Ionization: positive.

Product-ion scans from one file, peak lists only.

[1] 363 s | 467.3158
30-100%: 331.0810 / 402.6868 / 467.3161. 10-30%: 332.0835 / 384.1933 / 403.1884 / 460.1875. 0-10%: 265.0509 / 333.0865 / 385.1955 / 461.1864.

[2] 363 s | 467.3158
30-100%: 92.0266 / 189.1631 / 467.3151.

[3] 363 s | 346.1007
30-100%: 345.0974. 10-30%: 346.1007. 0-10%: 345.1689.

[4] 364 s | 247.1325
30-100%: 247.1325.

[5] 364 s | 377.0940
30-100%: 56.9654 / 134.9784 / 152.9893 / 331.0880 / 349.0985.

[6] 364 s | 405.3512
30-100%: 92.0274 / 405.3519.

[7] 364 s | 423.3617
30-100%: 92.0271 / 423.3605.

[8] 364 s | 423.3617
30-100%: 92.0289. 10-30%: 423.3611.

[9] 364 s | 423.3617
30-100%: 92.0269 / 423.3595.

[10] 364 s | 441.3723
30-100%: 441.3701.

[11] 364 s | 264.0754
30-100%: 79.0215 / 84.9600 / 101.0033 / 180.9838 / 221.0158.

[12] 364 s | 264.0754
30-100%: 79.0215 / 180.9835 / 221.0155.

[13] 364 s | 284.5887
30-100%: 245.0264 / 264.0754 / 266.0951. 10-30%: 229.1221 / 235.0744 / 248.1030 / 272.0614. 0-10%: 201.1271 / 205.1222 / 219.1378 / 223.1325 / 226.1273 / 227.0878 / 236.0935 / 244.0311 / 265.0733 / 267.0978 / 268.1148 / 271.0828 / 273.0826 / 274.0810 / 275.0812.

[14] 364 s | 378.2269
30-100%: 378.2270. 10-30%: 303.0824. 0-10%: 219.1378 / 304.0806.

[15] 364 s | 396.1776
30-100%: 355.1510. 0-10%: 269.1145 / 396.1754.

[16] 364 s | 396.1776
30-100%: 355.1509. 0-10%: 92.0285 / 269.1142 / 396.1762.

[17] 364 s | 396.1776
30-100%: 355.1506.

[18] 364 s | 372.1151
30-100%: 56.9654 / 134.9783 / 152.9891 / 331.0893 / 349.0989. 10-30%: 92.0265 / 170.9996.

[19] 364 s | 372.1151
30-100%: 92.0273 / 134.9787 / 152.9895 / 331.0890 / 349.0977. 10-30%: 170.9998.

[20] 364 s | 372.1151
30-100%: 56.9655 / 134.9785 / 152.9891 / 331.0888 / 349.0984.

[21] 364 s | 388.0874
30-100%: 61.0112 / 150.9510 / 168.9614.

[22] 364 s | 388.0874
30-100%: 61.0114 / 150.9512 / 168.9615. 10-30%: 92.0292.

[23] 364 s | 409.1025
30-100%: 134.9783 / 152.9888 / 331.0881 / 349.0976. 10-30%: 56.9654.

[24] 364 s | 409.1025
30-100%: 56.9655 / 134.9786 / 152.9894 / 331.0887 / 349.1000.

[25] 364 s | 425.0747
30-100%: 372.1151 / 388.0877 / 409.1028. 10-30%: 197.1172 / 207.0743 / 335.1281 / 340.1068 / 351.0996 / 353.1006 / 392.0584 / 410.1059 / 415.1198 / 425.0747. 0-10%: 238.1437 / 336.1311 / 373.1188 / 387.0909 / 389.0907 / 390.0873 / 411.0974 / 416.1236.

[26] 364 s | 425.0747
30-100%: 150.9510 / 168.9616.

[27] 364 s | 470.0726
30-100%: 372.1151 / 388.0877 / 409.1028 / 470.0726. 10-30%: 197.1172 / 207.0743 / 335.1281 / 340.1068 / 351.0996 / 353.1006 / 365.1863 / 392.0584 / 410.1059 / 415.1198 / 425.0747 / 442.0775. 0-10%: 238.1437 / 373.1188 / 387.0909 / 389.0907 / 390.0873 / 411.0974.

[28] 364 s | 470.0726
30-100%: 195.9492.

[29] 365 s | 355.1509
30-100%: 355.1498. 0-10%: 92.0280.

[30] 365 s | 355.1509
30-100%: 355.1505. 0-10%: 308.8992.
